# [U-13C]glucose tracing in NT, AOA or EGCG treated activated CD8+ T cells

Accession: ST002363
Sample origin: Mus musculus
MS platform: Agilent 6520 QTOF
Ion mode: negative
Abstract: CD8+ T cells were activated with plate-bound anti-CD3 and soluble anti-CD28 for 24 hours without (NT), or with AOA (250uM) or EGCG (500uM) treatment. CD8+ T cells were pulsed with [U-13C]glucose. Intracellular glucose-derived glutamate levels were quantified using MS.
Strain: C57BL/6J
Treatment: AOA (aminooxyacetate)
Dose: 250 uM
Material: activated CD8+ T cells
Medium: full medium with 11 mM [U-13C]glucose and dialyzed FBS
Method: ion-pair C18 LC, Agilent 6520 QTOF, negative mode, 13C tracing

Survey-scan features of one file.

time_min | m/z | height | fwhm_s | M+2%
4.85 | 362.071 | 1.2e3 | 4 | -
4.87 | 296.987 | 1.3e3 | 2 | -
4.91 | 170.996 | 1.3e3 | 2 | -
4.92 | 128.959 | 1.9e3 | 15 | -
4.93 | 128.013 | 1.6e3 | 4 | -
4.93 | 289.101 | 1.2e3 | 2 | -
4.93 | 209.066 | 1.4e3 | 6 | -
4.95 | 175.034 | 1.8e3 | 3 | -
4.97 | 226.984 | 2.0e3 | 17 | -
4.98 | 167.056 | 1.7e3 | 5 | -
4.98 | 1034.993 | 1.9e3 | 17 | -
4.99 | 522.282 | 1.5e3 | 3 | -
5.00 | 303.004 | 1.8e3 | 4 | -
5.03 | 128.012 | 1.3e3 | 11 | -
5.04 | 526.250 | 3.2e3 | 2 | 27
5.04 | 306.073 | 1.4e3 | 2 | -
5.05 | 163.023 | 1.2e3 | 5 | -
5.06 | 522.284 | 1.2e3 | 2 | -
5.07 | 226.982 | 1.7e3 | 2 | -
5.08 | 306.077 | 1.8e3 | 2 | -
5.08 | 138.970 | 3.5e3 | 3 | -
5.08 | 982.994 | 1.6e3 | 10 | -
5.08 | 276.126 | 1.5e3 | 4 | -
5.10 | 243.062 | 4.4e3 | 4 | -
5.12 | 151.025 | 3.0e3 | 4 | -
5.12 | 133.012 | 1.1e3 | 6 | -
5.12 | 114.992 | 1.4e3 | 13 | -
5.13 | 296.993 | 1.7e3 | 2 | -
5.13 | 96.968 | 1.1e3 | 14 | -
5.13 | 276.127 | 1.4e3 | 3 | -
5.14 | 248.080 | 2.8e3 | 6 | -
5.14 | 294.995 | 1.5e3 | 6 | -
5.16 | 296.997 | 1.4e3 | 3 | -
5.17 | 226.983 | 1.6e3 | 2 | -
5.18 | 168.066 | 4.2e3 | 2 | -
5.18 | 204.037 | 3.8e3 | 2 | -
5.19 | 286.095 | 1.8e3 | 1 | -
5.19 | 197.071 | 1.7e3 | 1 | -
5.20 | 198.071 | 3.7e3 | 2 | -
5.20 | 206.102 | 2.3e3 | 2 | -
5.21 | 134.869 | 2.2e3 | 2 | -
5.22 | 239.059 | 1.2e3 | 2 | -
5.22 | 203.082 | 2.0e3 | 2 | -
5.22 | 261.071 | 1.4e3 | 4 | -
5.23 | 111.009 | 3.1e3 | 4 | -
5.23 | 164.071 | 3.5e3 | 2 | -
5.23 | 197.039 | 3.5e3 | 8 | -
5.23 | 275.054 | 2.1e3 | 9 | -
5.23 | 112.012 | 1.4e3 | 5 | -
5.23 | 173.008 | 1.2e3 | 10 | -
5.23 | 153.868 | 1.5e3 | 6 | -
5.25 | 139.984 | 1.7e3 | 4 | -
5.26 | 248.080 | 1.3e3 | 3 | -
5.27 | 957.972 | 4.6e3 | 21 | -
5.27 | 134.868 | 2.3e3 | 4 | -
5.27 | 411.108 | 1.3e3 | 4 | -
5.29 | 193.814 | 1.4e3 | 7 | -
5.31 | 203.082 | 1.3e3 | 2 | -
5.32 | 230.078 | 2.5e3 | 4 | -
5.32 | 164.071 | 2.0e3 | 2 | -
5.34 | 958.975 | 1.1e3 | 14 | -
5.36 | 956.978 | 3.0e3 | 20 | -
5.36 | 134.890 | 1.9e3 | 12 | -
5.37 | 134.865 | 2.9e3 | 23 | -
5.38 | 132.867 | 2.8e3 | 20 | -
5.38 | 136.864 | 1.2e3 | 9 | -
5.38 | 180.059 | 1.3e3 | 6 | -
5.39 | 599.322 | 3.6e3 | 2 | -
5.39 | 602.332 | 3.0e3 | 3 | -
5.40 | 619.292 | 4.0e3 | 2 | 23
5.40 | 460.177 | 3.0e3 | 2 | -
5.40 | 170.023 | 1.3e3 | 2 | -
5.40 | 462.182 | 1.3e3 | 2 | -
5.40 | 164.836 | 3.4e3 | 7 | -
5.40 | 134.047 | 2.4e3 | 3 | -
5.40 | 275.059 | 2.1e3 | 5 | -
5.40 | 308.067 | 1.4e3 | 3 | -
5.41 | 272.091 | 1.6e3 | 3 | -
5.41 | 600.321 | 1.8e3 | 3 | -
5.41 | 208.934 | 1.6e3 | 2 | -
5.43 | 215.032 | 1.4e3 | 4 | -
5.43 | 193.815 | 1.2e3 | 10 | -
5.44 | 174.839 | 2.4e3 | 10 | -
5.44 | 172.843 | 2.4e3 | 10 | -
5.45 | 276.070 | 3.8e3 | 4 | -
5.45 | 201.802 | 2.7e3 | 14 | -
5.47 | 275.074 | 1.3e3 | 2 | -
5.47 | 352.088 | 1.2e3 | 2 | -
5.49 | 488.555 | 1.6e3 | 1 | -
5.51 | 488.561 | 1.9e3 | 4 | -
5.51 | 744.326 | 1.4e3 | 3 | -
5.51 | 931.162 | 1.3e3 | 2 | -
5.51 | 928.159 | 3.6e3 | 3 | -
5.51 | 779.295 | 2.2e3 | 3 | -
5.51 | 712.360 | 2.0e3 | 4 | -
5.52 | 552.500 | 3.6e3 | 4 | -
5.52 | 636.421 | 3.3e3 | 5 | -
5.52 | 932.154 | 3.2e3 | 3 | 57
5.52 | 926.161 | 2.6e3 | 3 | -
5.52 | 1223.893 | 2.4e3 | 3 | -
5.52 | 626.433 | 2.3e3 | 4 | -
5.52 | 783.289 | 1.9e3 | 4 | -
5.52 | 1297.825 | 1.8e3 | 3 | -
5.52 | 700.366 | 1.6e3 | 4 | -
5.52 | 967.122 | 1.5e3 | 3 | -
5.52 | 564.513 | 1.2e3 | 3 | -
5.52 | 416.660 | 1.2e3 | 3 | -
5.52 | 965.126 | 1.1e3 | 3 | -
5.52 | 714.371 | 1.1e3 | 4 | -
5.52 | 710.354 | 4.5e3 | 6 | -
5.52 | 852.228 | 4.4e3 | 3 | -
5.52 | 776.297 | 4.3e3 | 5 | -
5.52 | 1225.891 | 3.8e3 | 3 | -
5.52 | 786.287 | 3.4e3 | 3 | -
5.52 | 338.690 | 3.2e3 | 5 | -
5.52 | 1301.821 | 3.1e3 | 3 | 92
5.52 | 562.490 | 2.8e3 | 5 | -
5.52 | 818.258 | 2.7e3 | 3 | 67
5.52 | 1299.822 | 2.6e3 | 3 | -
5.52 | 114.894 | 1.7e3 | 6 | -
5.52 | 266.798 | 1.3e3 | 4 | -
5.52 | 742.329 | 1.3e3 | 3 | -
5.52 | 966.120 | 1.3e3 | 3 | -
5.52 | 1115.990 | 1.3e3 | 2 | 80
5.52 | 1307.813 | 1.3e3 | 4 | -
5.52 | 1379.750 | 1.2e3 | 3 | 60
5.52 | 1221.895 | 1.2e3 | 3 | -
5.53 | 1227.887 | 4.3e3 | 3 | 86
5.53 | 930.156 | 4.3e3 | 3 | -
5.53 | 858.221 | 3.6e3 | 3 | -
5.53 | 1231.884 | 2.9e3 | 3 | 53
5.53 | 1305.817 | 2.8e3 | 3 | -
5.53 | 412.623 | 2.8e3 | 5 | -
5.53 | 817.258 | 2.5e3 | 3 | -
5.53 | 860.221 | 2.5e3 | 3 | -
5.53 | 998.097 | 2.4e3 | 10 | -
5.53 | 850.230 | 2.0e3 | 3 | -
5.53 | 1151.957 | 1.9e3 | 3 | 97
5.53 | 816.261 | 1.9e3 | 3 | -
5.53 | 815.260 | 1.6e3 | 3 | -
5.53 | 1042.058 | 1.6e3 | 2 | 83
5.53 | 1155.955 | 1.5e3 | 3 | 70
5.53 | 968.126 | 1.5e3 | 3 | -
5.53 | 1040.060 | 1.3e3 | 3 | -
5.53 | 1079.025 | 1.3e3 | 3 | 96
5.53 | 774.301 | 1.2e3 | 4 | -
5.53 | 862.228 | 1.1e3 | 3 | -
5.53 | 743.326 | 1.6e3 | 3 | -
5.53 | 638.434 | 1.5e3 | 3 | -
5.53 | 929.158 | 1.4e3 | 3 | -
5.53 | 1375.751 | 1.3e3 | 3 | 94
5.53 | 1149.958 | 1.3e3 | 3 | -
5.53 | 188.826 | 1.3e3 | 4 | -
5.57 | 208.066 | 1.8e3 | 3 | -
5.58 | 134.893 | 1.7e3 | 5 | -
5.58 | 340.728 | 2.1e3 | 5 | -
5.58 | 179.056 | 1.6e3 | 5 | -
5.59 | 120.928 | 2.9e3 | 6 | -
5.59 | 568.519 | 2.0e3 | 5 | -
5.59 | 191.020 | 1.3e3 | 6 | -
5.59 | 1033.997 | 1.2e3 | 4 | -
5.59 | 268.795 | 2.6e3 | 2 | -
5.59 | 788.311 | 2.0e3 | 5 | 84
5.59 | 718.383 | 1.7e3 | 5 | -
5.60 | 566.522 | 2.3e3 | 5 | -
5.60 | 640.454 | 2.2e3 | 5 | -
5.60 | 564.523 | 2.0e3 | 4 | -
5.60 | 712.373 | 1.6e3 | 5 | -
5.60 | 1014.101 | 1.3e3 | 6 | -
5.60 | 792.316 | 1.2e3 | 4 | -
5.60 | 862.249 | 1.2e3 | 4 | -
5.60 | 786.297 | 2.2e3 | 6 | -
5.60 | 716.386 | 1.8e3 | 5 | -
5.60 | 864.249 | 1.5e3 | 5 | -
5.60 | 270.789 | 1.4e3 | 5 | -
5.60 | 266.796 | 2.1e3 | 5 | -
5.60 | 344.724 | 2.0e3 | 5 | -
5.60 | 638.453 | 2.0e3 | 4 | -
5.60 | 1014.112 | 1.7e3 | 2 | -
5.61 | 342.726 | 3.1e3 | 5 | -
5.61 | 494.586 | 1.6e3 | 5 | -
5.61 | 490.592 | 2.6e3 | 5 | -
5.61 | 492.589 | 2.4e3 | 5 | -
5.61 | 268.793 | 2.1e3 | 4 | -
5.61 | 1012.098 | 2.1e3 | 6 | -
5.61 | 714.386 | 2.0e3 | 5 | -
5.61 | 418.656 | 1.6e3 | 5 | -
5.61 | 1233.897 | 1.2e3 | 3 | -
5.62 | 416.658 | 2.0e3 | 5 | -
5.62 | 642.452 | 1.8e3 | 5 | -
5.62 | 860.227 | 1.5e3 | 7 | -
5.62 | 488.582 | 1.5e3 | 3 | -
5.64 | 932.153 | 1.9e3 | 4 | -
5.64 | 562.500 | 1.7e3 | 4 | -
5.64 | 205.945 | 2.2e3 | 1 | -
5.64 | 988.112 | 1.1e3 | 4 | -
5.64 | 132.013 | 3.9e3 | 1 | -
5.64 | 636.429 | 2.2e3 | 6 | -
5.64 | 274.073 | 1.5e3 | 3 | -
5.65 | 562.489 | 1.8e3 | 3 | -
5.65 | 614.450 | 1.1e3 | 3 | -
5.66 | 626.437 | 1.6e3 | 6 | -
5.66 | 636.420 | 2.2e3 | 3 | -
5.67 | 488.555 | 1.3e3 | 1 | -
5.67 | 186.917 | 2.4e3 | 14 | -
5.68 | 540.520 | 1.3e3 | 5 | -
5.69 | 242.791 | 1.4e3 | 5 | -
5.70 | 316.724 | 2.4e3 | 6 | -
5.70 | 318.722 | 1.9e3 | 5 | -
5.70 | 314.726 | 1.5e3 | 5 | -
5.70 | 392.652 | 1.3e3 | 2 | -
5.72 | 174.841 | 1.4e3 | 2 | -
5.72 | 378.117 | 2.0e3 | 2 | -
5.73 | 174.839 | 2.0e3 | 6 | -
5.74 | 956.977 | 3.0e3 | 9 | -
5.74 | 172.842 | 1.8e3 | 8 | -
5.74 | 226.980 | 1.5e3 | 7 | -
5.76 | 144.991 | 1.2e3 | 7 | -
5.77 | 255.076 | 2.5e3 | 2 | 48
5.77 | 201.801 | 2.3e3 | 7 | -
5.77 | 462.193 | 1.2e3 | 3 | -
5.78 | 248.972 | 2.8e3 | 10 | -
5.78 | 179.055 | 2.6e3 | 6 | -
5.79 | 134.864 | 1.5e3 | 7 | -
5.79 | 166.018 | 1.3e3 | 4 | -
5.79 | 132.868 | 1.2e3 | 7 | -
5.80 | 164.836 | 3.8e3 | 7 | -
5.81 | 174.838 | 1.4e3 | 2 | -
5.81 | 1033.989 | 1.4e3 | 9 | -
5.81 | 217.030 | 1.9e3 | 4 | -
5.83 | 134.892 | 2.0e3 | 6 | -
5.83 | 153.868 | 1.2e3 | 1 | -
5.86 | 802.444 | 2.3e3 | 2 | -
5.86 | 392.749 | 1.9e3 | 5 | -
5.86 | 885.367 | 1.7e3 | 2 | -
5.86 | 1234.124 | 1.1e3 | 1 | -
5.88 | 651.531 | 3.5e3 | 6 | -
5.88 | 732.474 | 3.4e3 | 7 | -
5.88 | 1177.159 | 1.2e3 | 6 | -
5.88 | 390.711 | 3.1e3 | 7 | -
5.88 | 768.448 | 2.7e3 | 7 | -
5.88 | 1206.137 | 2.1e3 | 6 | -
5.88 | 1235.117 | 1.3e3 | 6 | -
5.88 | 1260.099 | 1.2e3 | 6 | -
5.89 | 588.575 | 2.9e3 | 6 | -
5.89 | 797.427 | 2.7e3 | 6 | -
5.89 | 1145.180 | 1.9e3 | 6 | -
5.89 | 1142.183 | 1.4e3 | 6 | -
5.89 | 617.555 | 3.3e3 | 6 | -
5.89 | 1320.056 | 3.3e3 | 6 | -
5.89 | 1057.242 | 2.1e3 | 6 | -
5.89 | 733.473 | 1.9e3 | 6 | -
5.89 | 1262.096 | 1.6e3 | 6 | -
5.89 | 1092.223 | 1.6e3 | 6 | -
5.89 | 1382.005 | 1.5e3 | 4 | -
5.89 | 762.453 | 1.4e3 | 6 | -
5.89 | 587.577 | 1.4e3 | 6 | -
5.89 | 1061.243 | 1.3e3 | 6 | -
5.89 | 1119.198 | 1.3e3 | 6 | -
5.90 | 795.427 | 4.2e3 | 6 | -
5.90 | 1024.267 | 3.6e3 | 6 | -
5.90 | 1322.052 | 3.1e3 | 6 | -
5.90 | 763.453 | 2.9e3 | 6 | -
5.90 | 939.326 | 2.0e3 | 6 | -
5.90 | 827.409 | 1.9e3 | 6 | -
5.90 | 944.326 | 1.5e3 | 6 | -
5.90 | 788.437 | 1.4e3 | 6 | -
5.90 | 906.350 | 1.3e3 | 6 | -
5.90 | 1384.017 | 1.2e3 | 3 | -
5.90 | 767.447 | 3.9e3 | 6 | -
5.90 | 1088.219 | 3.7e3 | 6 | -
5.90 | 332.752 | 2.9e3 | 6 | -
5.90 | 1202.140 | 1.8e3 | 6 | -
5.90 | 997.286 | 1.8e3 | 6 | -
5.90 | 1085.222 | 1.6e3 | 6 | -
5.90 | 938.328 | 1.6e3 | 6 | -
5.90 | 646.536 | 3.4e3 | 6 | -
5.90 | 881.368 | 2.9e3 | 6 | -
5.90 | 508.637 | 2.8e3 | 6 | -
5.90 | 855.385 | 2.8e3 | 6 | -
5.90 | 614.558 | 2.8e3 | 6 | -
5.90 | 848.392 | 2.7e3 | 6 | -
5.90 | 940.326 | 2.6e3 | 6 | -
5.90 | 976.304 | 2.5e3 | 6 | -
5.90 | 1000.283 | 2.5e3 | 6 | -
5.90 | 645.536 | 1.8e3 | 5 | -
5.90 | 1175.160 | 1.8e3 | 6 | -
5.90 | 672.518 | 1.7e3 | 6 | -
5.90 | 1056.242 | 1.7e3 | 5 | -
5.90 | 1378.012 | 1.7e3 | 6 | -
5.90 | 1116.200 | 1.5e3 | 6 | -
5.90 | 1316.061 | 1.5e3 | 6 | -
5.90 | 1003.286 | 1.3e3 | 6 | -
5.90 | 791.433 | 1.2e3 | 6 | -
5.91 | 882.367 | 3.4e3 | 6 | 85
5.91 | 908.349 | 3.1e3 | 6 | -
5.91 | 1086.220 | 3.0e3 | 6 | -
5.91 | 969.305 | 2.6e3 | 6 | -
5.91 | 913.345 | 2.5e3 | 6 | -
5.91 | 1324.052 | 2.5e3 | 6 | 65
5.91 | 1144.182 | 2.4e3 | 6 | -
5.91 | 999.283 | 2.3e3 | 6 | -
5.91 | 1204.139 | 2.2e3 | 6 | -
5.91 | 707.491 | 2.2e3 | 6 | -
5.91 | 1148.176 | 2.1e3 | 6 | -
5.91 | 1058.242 | 2.0e3 | 6 | 97
5.91 | 706.488 | 2.0e3 | 3 | -
5.91 | 709.490 | 1.7e3 | 6 | -
5.91 | 156.877 | 1.5e3 | 7 | -
5.91 | 705.493 | 1.5e3 | 6 | -
5.91 | 1114.204 | 1.3e3 | 5 | -
5.91 | 1173.162 | 1.3e3 | 6 | -
5.91 | 1022.271 | 1.3e3 | 6 | -
5.91 | 650.531 | 4.6e3 | 6 | -
5.91 | 740.466 | 4.3e3 | 7 | -
5.91 | 966.308 | 4.2e3 | 6 | -
5.91 | 766.448 | 4.2e3 | 6 | -
5.91 | 825.407 | 3.7e3 | 6 | -
5.91 | 1034.261 | 3.1e3 | 6 | -
5.91 | 739.470 | 2.4e3 | 6 | -
5.91 | 998.284 | 2.1e3 | 6 | -
5.91 | 1031.261 | 1.8e3 | 6 | -
5.91 | 1117.200 | 1.7e3 | 6 | -
5.91 | 1234.112 | 1.7e3 | 3 | -
5.91 | 1263.097 | 1.4e3 | 6 | -
5.91 | 1236.116 | 1.2e3 | 5 | -
5.92 | 822.410 | 3.2e3 | 6 | -
5.92 | 214.837 | 3.2e3 | 7 | -
5.92 | 592.572 | 2.9e3 | 6 | -
5.92 | 941.325 | 2.8e3 | 6 | 67
5.92 | 274.793 | 2.7e3 | 7 | -
5.92 | 1084.223 | 2.1e3 | 6 | -
5.92 | 821.409 | 1.9e3 | 6 | -
5.92 | 1380.013 | 1.8e3 | 6 | -
5.92 | 879.371 | 1.3e3 | 6 | -
5.92 | 1261.098 | 1.2e3 | 6 | -
5.92 | 1294.076 | 1.2e3 | 5 | -
5.92 | 737.469 | 4.1e3 | 6 | -
5.92 | 589.574 | 4.1e3 | 6 | -
5.92 | 566.590 | 3.9e3 | 6 | -
5.92 | 735.471 | 3.9e3 | 6 | -
5.92 | 824.407 | 3.7e3 | 6 | -
5.92 | 793.430 | 3.2e3 | 7 | -
5.92 | 1318.058 | 2.2e3 | 6 | -
5.92 | 708.489 | 1.8e3 | 6 | -
5.92 | 909.349 | 1.7e3 | 6 | -
5.92 | 1321.052 | 1.3e3 | 6 | -
5.92 | 1143.182 | 1.2e3 | 6 | -
5.92 | 1495.929 | 1.2e3 | 6 | -
5.92 | 591.572 | 3.9e3 | 6 | -
5.92 | 971.303 | 2.7e3 | 6 | -
5.92 | 880.369 | 2.2e3 | 6 | -
5.92 | 1115.201 | 1.7e3 | 6 | -
5.92 | 1055.243 | 1.4e3 | 6 | -
5.92 | 1176.160 | 1.3e3 | 5 | -
5.92 | 1438.969 | 1.3e3 | 6 | -
5.92 | 1435.972 | 1.3e3 | 6 | -
5.92 | 1025.266 | 1.2e3 | 6 | -
5.93 | 764.450 | 3.7e3 | 6 | -
5.93 | 823.408 | 3.4e3 | 6 | -
5.93 | 1146.177 | 3.0e3 | 6 | -
5.93 | 885.364 | 2.3e3 | 5 | 51
5.93 | 1001.282 | 2.2e3 | 6 | -
5.93 | 964.311 | 1.6e3 | 6 | -
5.93 | 1203.141 | 1.5e3 | 6 | -
5.93 | 1150.178 | 1.3e3 | 7 | -
5.93 | 1090.220 | 2.4e3 | 6 | -
5.93 | 450.696 | 2.4e3 | 6 | -
5.93 | 769.452 | 2.1e3 | 6 | -
5.93 | 593.575 | 2.0e3 | 6 | -
5.93 | 1205.136 | 1.7e3 | 6 | -
5.93 | 945.326 | 1.4e3 | 6 | 59
5.93 | 1033.268 | 1.2e3 | 6 | -
5.94 | 916.344 | 3.0e3 | 7 | 51
5.94 | 652.535 | 2.6e3 | 6 | -
5.94 | 623.557 | 2.2e3 | 6 | -
5.94 | 770.456 | 1.7e3 | 7 | -
5.94 | 594.580 | 1.5e3 | 4 | -
5.94 | 1328.054 | 1.2e3 | 6 | -
5.94 | 1383.010 | 1.1e3 | 5 | -
5.94 | 742.473 | 2.3e3 | 6 | -
5.94 | 862.408 | 2.2e3 | 5 | -
5.94 | 860.399 | 2.1e3 | 7 | -
5.94 | 653.539 | 1.9e3 | 6 | -
5.94 | 741.476 | 1.8e3 | 6 | -
5.94 | 864.408 | 1.7e3 | 5 | -
5.94 | 654.542 | 1.6e3 | 3 | -
5.94 | 799.433 | 1.6e3 | 7 | -
5.94 | 625.565 | 1.6e3 | 2 | -
5.94 | 829.412 | 1.4e3 | 3 | -
5.94 | 683.518 | 1.4e3 | 6 | -
5.94 | 920.360 | 1.4e3 | 7 | -
5.94 | 1094.227 | 1.3e3 | 1 | -
5.94 | 630.575 | 4.5e3 | 1 | -
5.94 | 338.786 | 4.5e3 | 2 | -
5.94 | 514.658 | 4.5e3 | 1 | -
5.94 | 626.569 | 4.4e3 | 7 | -
5.94 | 334.792 | 4.4e3 | 2 | -
5.94 | 688.534 | 4.3e3 | 1 | -
5.94 | 568.620 | 4.3e3 | 2 | -
